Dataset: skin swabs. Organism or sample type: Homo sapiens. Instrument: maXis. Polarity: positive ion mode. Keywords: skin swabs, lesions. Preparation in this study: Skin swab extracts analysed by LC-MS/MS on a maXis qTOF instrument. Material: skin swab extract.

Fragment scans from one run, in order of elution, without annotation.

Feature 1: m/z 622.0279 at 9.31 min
|mass|Rel. Int.|
|-----|-----|
|177.1089|16|
|227.9545|11|
|228.1059|4|
|256.1144|13|
|260.1424|10|
|262.8551|14|
|268.9916|11|
|282.7802|6|
|301.9928|13|
|304.9752|8|
|368.4090|9|
|393.9568|4|
|399.1968|9|
|440.1172|11|
|444.6514|18|
|446.3857|4|
|475.9946|19|
|477.9866|20|
|534.9827|12|
|558.0737|12|
|562.4075|4|
|564.9935|8|
|567.4334|11|
|577.3417|3|
|579.8434|6|
|601.4057|7|
|614.4513|15|
|622.0245|100|

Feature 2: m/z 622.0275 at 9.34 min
|mass|Rel. Int.|
|-----|-----|
|80.9467|8|
|117.0930|9|
|123.0555|4|
|170.0289|9|
|227.9243|8|
|228.1236|11|
|232.9072|8|
|245.9328|8|
|257.1382|9|
|271.1517|8|
|288.9293|22|
|311.9506|7|
|332.2251|8|
|352.9435|10|
|354.9311|7|
|474.2670|4|
|475.9952|6|
|481.7949|6|
|483.3622|7|
|540.0170|5|
|558.0012|6|
|561.5193|4|
|564.9479|5|
|577.5000|2|
|578.4109|5|
|581.2311|6|
|605.5942|4|
|606.6237|6|
|618.4195|6|
|618.5530|7|
|619.3831|3|
|619.4159|8|
|620.4284|2|
|622.0256|100|

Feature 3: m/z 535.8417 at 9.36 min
|mass|Rel. Int.|
|-----|-----|
|162.9093|24|
|172.8647|26|
|192.9065|19|
|228.1128|29|
|274.8027|67|
|276.7798|23|
|280.8669|16|
|281.2927|37|
|282.2755|45|
|282.3026|16|
|299.3474|18|
|310.3045|30|
|318.7930|57|
|319.7963|31|
|334.8152|25|
|336.9787|25|
|349.8476|17|
|361.7906|16|
|363.7875|52|
|369.2105|19|
|369.8056|17|
|379.7844|17|
|381.7973|26|
|397.7956|18|
|408.7839|27|
|408.9518|18|
|426.8057|37|
|451.8000|17|
|453.7931|29|
|455.7686|18|
|469.8026|17|
|471.8089|100|
|489.8041|89|
|491.8048|34|
|533.0836|17|
|534.3094|24|

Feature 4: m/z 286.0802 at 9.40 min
|mass|Rel. Int.|
|-----|-----|
|80.9502|13|
|167.0457|15|
|185.8789|9|
|199.0029|14|
|202.8748|9|
|215.8829|10|
|227.1998|18|
|228.1193|100|
|228.2182|13|
|228.8915|13|
|233.8970|7|
|235.8930|11|
|240.2245|13|
|243.8861|24|
|261.8931|10|
|264.8952|22|
|284.2764|6|
|284.3259|30|
|286.0786|12|

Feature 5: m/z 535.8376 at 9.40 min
|mass|Rel. Int.|
|-----|-----|
|186.0734|18|
|190.8730|18|
|228.7867|14|
|244.7918|15|
|245.8000|16|
|246.7997|22|
|254.2447|14|
|262.2488|21|
|263.2610|16|
|268.2907|17|
|274.8008|31|
|281.2944|20|
|282.2755|63|
|283.2826|27|
|283.8546|16|
|289.7489|20|
|289.7945|27|
|300.3016|16|
|318.7905|64|
|320.7924|18|
|332.8308|18|
|335.8216|16|
|363.7885|33|
|368.9994|28|
|378.9845|15|
|408.7881|44|
|442.8115|18|
|451.7880|16|
|453.9425|20|
|465.8321|20|
|471.7964|29|
|487.7874|16|
|489.7994|100|
|505.8156|18|
|513.8163|22|
|533.4442|18|

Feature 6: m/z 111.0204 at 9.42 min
|mass|Rel. Int.|
|-----|-----|
|82.9355|23|
|88.0026|10|
|100.0127|79|
|111.0180|100|

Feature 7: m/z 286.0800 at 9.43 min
|mass|Rel. Int.|
|-----|-----|
|80.9491|6|
|98.9626|12|
|107.9663|10|
|165.0709|8|
|185.9945|5|
|194.8716|10|
|196.9694|9|
|200.0843|6|
|215.8991|12|
|228.1186|100|
|228.8315|4|
|233.8974|10|
|235.8983|7|
|245.8902|10|
|261.9120|18|
|263.8900|22|
|279.8978|11|

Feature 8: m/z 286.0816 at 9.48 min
|mass|Rel. Int.|
|-----|-----|
|185.1343|11|
|210.8774|14|
|217.8839|13|
|223.9016|5|
|226.0943|10|
|228.1214|100|
|229.0656|9|
|244.8839|6|
|244.9090|12|
|245.1387|10|
|245.8746|9|
|252.0396|12|
|256.9148|11|
|261.8904|11|
|261.9128|11|
|262.8955|15|
|266.7772|9|
|279.9021|9|
|284.2126|7|
|284.2900|9|
|284.3373|9|

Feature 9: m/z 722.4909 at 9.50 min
|mass|Rel. Int.|
|-----|-----|
|98.9839|18|
|171.1022|14|
|217.9492|16|
|247.2112|18|
|306.1470|15|
|312.7780|19|
|314.3000|18|
|320.0190|16|
|320.3241|14|
|340.7133|24|
|383.1409|38|
|385.3237|15|
|386.9600|18|
|425.2029|15|
|439.2168|15|
|440.2173|29|
|447.7769|14|
|465.3593|15|
|495.2619|48|
|496.2736|21|
|521.0555|18|
|551.3280|39|
|552.3234|23|
|587.9308|15|
|607.3838|51|
|608.3968|31|
|634.0132|15|
|663.4534|100|
|664.4502|54|
|683.4471|14|
|685.4319|80|
|692.3051|19|
|697.9373|16|
|698.4867|18|
|718.6552|19|
|720.5894|14|

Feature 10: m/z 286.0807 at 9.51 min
|mass|Rel. Int.|
|-----|-----|
|117.9786|27|
|202.8698|11|
|203.8629|11|
|206.8939|17|
|216.8879|14|
|217.8797|18|
|218.8829|11|
|220.8667|14|
|220.9998|16|
|228.1219|100|
|233.9021|30|
|240.2272|13|
|243.8831|10|
|244.9976|10|
|245.2927|6|
|251.9064|17|
|261.8960|17|
|262.8903|11|

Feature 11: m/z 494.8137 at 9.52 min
|mass|Rel. Int.|
|-----|-----|
|155.0460|22|
|171.0136|20|
|201.8078|23|
|227.0181|20|
|228.1204|18|
|229.8117|21|
|244.8085|40|
|245.8056|25|
|270.3192|24|
|274.8028|49|
|289.8069|17|
|292.8325|25|
|292.9169|14|
|318.7827|50|
|322.0388|9|
|341.7962|13|
|365.0715|8|
|366.1341|17|
|381.9481|25|
|408.7845|21|
|427.1793|7|
|447.8254|16|
|453.7876|30|
|453.8881|19|
|454.9563|14|
|471.7921|42|
|475.3919|19|
|489.8082|100|
|490.8114|18|
|493.2127|26|
|493.2845|6|

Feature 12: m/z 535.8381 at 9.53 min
|mass|Rel. Int.|
|-----|-----|
|210.0407|33|
|223.0615|38|
|228.1132|69|
|269.1350|45|
|273.7895|86|
|274.7982|55|
|282.2812|79|
|283.2865|50|
|290.7951|46|
|293.0671|41|
|299.3114|45|
|307.8079|51|
|312.8167|37|
|316.7962|29|
|318.7973|76|
|319.7959|65|
|326.9842|31|
|363.7825|40|
|364.8588|32|
|365.9556|28|
|379.7901|46|
|381.8030|33|
|406.7959|35|
|408.7839|39|
|426.8026|43|
|451.8227|34|
|453.7885|74|
|469.7988|52|
|471.7953|81|
|472.8508|32|
|477.3149|35|
|483.0013|33|
|487.8115|54|
|489.7586|45|
|489.8151|100|
|491.8551|38|

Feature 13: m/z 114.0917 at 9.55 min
|mass|Rel. Int.|
|-----|-----|
|96.0815|21|
|114.0917|100|

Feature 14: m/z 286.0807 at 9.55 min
|mass|Rel. Int.|
|-----|-----|
|95.0849|10|
|115.9625|9|
|159.9702|9|
|204.8616|16|
|217.8802|10|
|220.8670|22|
|228.1196|100|
|229.1324|13|
|229.8957|7|
|230.8898|3|
|231.2253|5|
|235.8927|12|
|238.8805|10|
|243.8806|9|
|244.8842|6|
|257.9265|3|
|261.8959|15|
|261.9467|17|
|263.8917|17|
|284.1725|8|
|284.2914|12|
|284.3325|19|

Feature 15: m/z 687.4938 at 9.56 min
|mass|Rel. Int.|
|-----|-----|
|81.0323|22|
|101.0973|17|
|115.0753|18|
|115.1131|42|
|116.1204|23|
|117.0922|24|
|120.9646|21|
|156.1361|21|
|157.1476|25|
|159.1421|17|
|173.1549|100|
|175.1330|60|
|185.1303|21|
|228.1218|34|
|229.1158|23|
|231.1923|75|
|233.1657|30|
|243.1706|22|
|261.1992|23|
|272.1923|56|
|289.1946|18|
|309.2793|17|
|311.2155|19|
|313.1964|38|
|355.0633|19|
|366.2977|17|
|405.3171|26|
|429.2839|51|
|452.3326|18|
|485.3409|21|
|496.3346|22|
|559.3842|23|
|601.4261|20|
|622.4400|18|
|685.4185|20|
|687.4845|29|

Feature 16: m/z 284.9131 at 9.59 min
|mass|Rel. Int.|
|-----|-----|
|167.0539|24|
|167.9406|25|
|192.8735|62|
|215.8983|41|
|228.1230|100|
|228.1605|62|
|230.8592|53|
|234.9070|34|
|235.9061|62|
|239.1548|26|
|243.8764|17|
|261.8862|34|
|263.8882|28|
|267.2247|33|
|280.9678|40|
|283.2742|5|
|283.3078|12|
|284.9124|27|

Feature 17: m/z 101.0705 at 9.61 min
|mass|Rel. Int.|
|-----|-----|
|101.0716|100|

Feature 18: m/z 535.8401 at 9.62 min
|mass|Rel. Int.|
|-----|-----|
|164.9813|26|
|206.1457|28|
|246.8059|23|
|262.8658|25|
|277.9845|28|
|282.2824|95|
|283.0141|24|
|284.3315|25|
|298.3427|31|
|299.0620|23|
|312.2680|25|
|316.7906|47|
|318.7927|70|
|343.9902|25|
|354.3446|30|
|360.8313|22|
|361.7906|51|
|363.7579|22|
|363.7885|77|
|379.7879|21|
|380.0042|26|
|404.8062|28|
|408.7589|28|
|415.8054|21|
|417.1304|25|
|426.8131|26|
|444.9540|31|
|453.7944|54|
|454.7900|34|
|471.7985|73|
|489.8054|100|
|492.8336|28|
|494.8596|33|
|495.1089|26|
|512.8203|37|
|514.8493|25|

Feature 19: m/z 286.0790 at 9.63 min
|mass|Rel. Int.|
|-----|-----|
|80.9628|6|
|158.9614|6|
|174.0999|8|
|202.8575|5|
|215.8853|7|
|220.8664|7|
|225.1153|9|
|227.1463|6|
|228.1189|100|
|229.1246|12|
|233.9081|4|
|243.8519|7|
|243.8825|10|
|245.8732|6|
|246.9799|3|
|247.0906|6|
|256.0942|5|
|261.8949|18|
|262.9022|11|
|263.8895|12|
|269.9877|7|
|284.1454|4|
|284.3262|6|

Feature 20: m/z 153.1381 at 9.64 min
|mass|Rel. Int.|
|-----|-----|
|94.0663|34|
|94.0839|24|
|111.0937|37|
|135.9258|15|
|153.1364|100|

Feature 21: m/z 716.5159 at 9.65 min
|mass|Rel. Int.|
|-----|-----|
|115.1099|35|
|117.0943|14|
|159.1398|10|
|173.1544|100|
|185.1359|11|
|214.1565|30|
|217.1780|10|
|228.1250|13|
|231.1931|40|
|233.1761|27|
|243.1764|17|
|269.7269|13|
|271.7966|9|
|272.1956|47|
|283.2356|7|
|301.2212|19|
|305.2384|8|
|305.2520|10|
|306.1617|8|
|311.2263|10|
|347.2919|9|
|404.1257|9|
|405.3242|8|
|487.3224|9|
|543.3903|25|
|544.3955|10|
|548.4272|9|
|550.9819|8|
|559.4392|11|
|561.3887|9|
|599.4417|8|
|601.4367|16|
|667.7939|9|
|712.9643|8|
|714.4935|10|
|714.7119|8|

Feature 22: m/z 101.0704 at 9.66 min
|mass|Rel. Int.|
|-----|-----|
|100.1114|26|
|101.0718|100|

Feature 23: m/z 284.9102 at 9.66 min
|mass|Rel. Int.|
|-----|-----|
|90.9808|23|
|116.9642|12|
|192.8713|11|
|200.0246|18|
|202.8701|14|
|215.8942|13|
|220.8636|11|
|227.1301|12|
|228.1210|100|
|230.8652|19|
|235.8942|13|
|238.8767|16|
|241.8914|15|
|243.8840|41|
|245.8564|12|
|245.8950|12|
|261.8948|26|
|262.8968|25|
|263.8945|25|
|283.2887|15|

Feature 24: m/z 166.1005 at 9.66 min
|mass|Rel. Int.|
|-----|-----|
|80.9461|42|
|124.0900|27|
|148.0887|37|
|166.0973|100|

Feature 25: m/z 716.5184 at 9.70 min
|mass|Rel. Int.|
|-----|-----|
|81.0323|10|
|115.1122|63|
|116.1132|8|
|157.1190|8|
|173.1561|100|
|174.1603|10|
|175.1345|8|
|214.1608|9|
|231.1964|34|
|233.1762|25|
|240.9430|8|
|243.1760|15|
|272.6996|9|
|279.2297|8|
|289.2397|16|
|301.2172|15|
|330.2302|12|
|347.2734|17|
|369.2638|12|
|372.2373|13|
|387.2639|10|
|427.3089|9|
|429.2906|14|
|445.3176|12|
|487.3187|10|
|543.3907|18|
|545.3645|21|
|561.3404|9|
|589.4881|8|
|616.0510|9|

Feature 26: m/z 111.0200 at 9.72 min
|mass|Rel. Int.|
|-----|-----|
|110.0748|100|
|111.0200|10|
|111.0687|25|
|111.0932|58|

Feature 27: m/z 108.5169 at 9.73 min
|mass|Rel. Int.|
|-----|-----|
|107.9671|100|

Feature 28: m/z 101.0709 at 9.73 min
|mass|Rel. Int.|
|-----|-----|
|100.1133|15|
|101.0705|100|

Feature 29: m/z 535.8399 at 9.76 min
|mass|Rel. Int.|
|-----|-----|
|117.9598|17|
|228.1215|25|
|237.1064|18|
|246.8092|17|
|248.8060|27|
|262.8519|19|
|267.7987|21|
|272.9818|19|
|273.7959|24|
|274.7961|54|
|281.2834|26|
|281.3093|22|
|282.2779|83|
|291.8001|24|
|299.2987|23|
|307.7996|29|
|316.8054|20|
|318.8047|24|
|329.3137|18|
|348.1371|26|
|351.2802|23|
|363.8309|22|
|377.4451|19|
|400.9627|17|
|406.7993|25|
|408.7866|27|
|424.8107|26|
|453.7972|43|
|465.8115|25|
|473.3549|20|
|478.5288|24|
|489.8039|100|
|496.8842|17|
|496.9961|28|
|509.8109|19|
|512.8127|52|

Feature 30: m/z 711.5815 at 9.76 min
|mass|Rel. Int.|
|-----|-----|
|115.1146|3|
|117.0910|3|
|133.0863|3|
|157.1213|4|
|159.1385|3|
|173.1550|4|
|175.1352|5|
|228.1192|4|
|237.2181|3|
|247.0315|2|
|269.7195|3|
|289.1885|3|
|291.1008|3|
|320.0499|4|
|368.3922|3|
|378.2825|2|
|388.2449|4|
|390.2243|4|
|485.1072|3|
|512.2600|2|
|550.4147|4|
|551.3590|5|
|569.8012|3|
|642.4738|4|
|667.5514|2|
|668.9847|3|
|669.3704|2|
|692.1326|4|
|703.0652|2|
|709.1324|3|
|709.5551|2|
|711.5786|100|
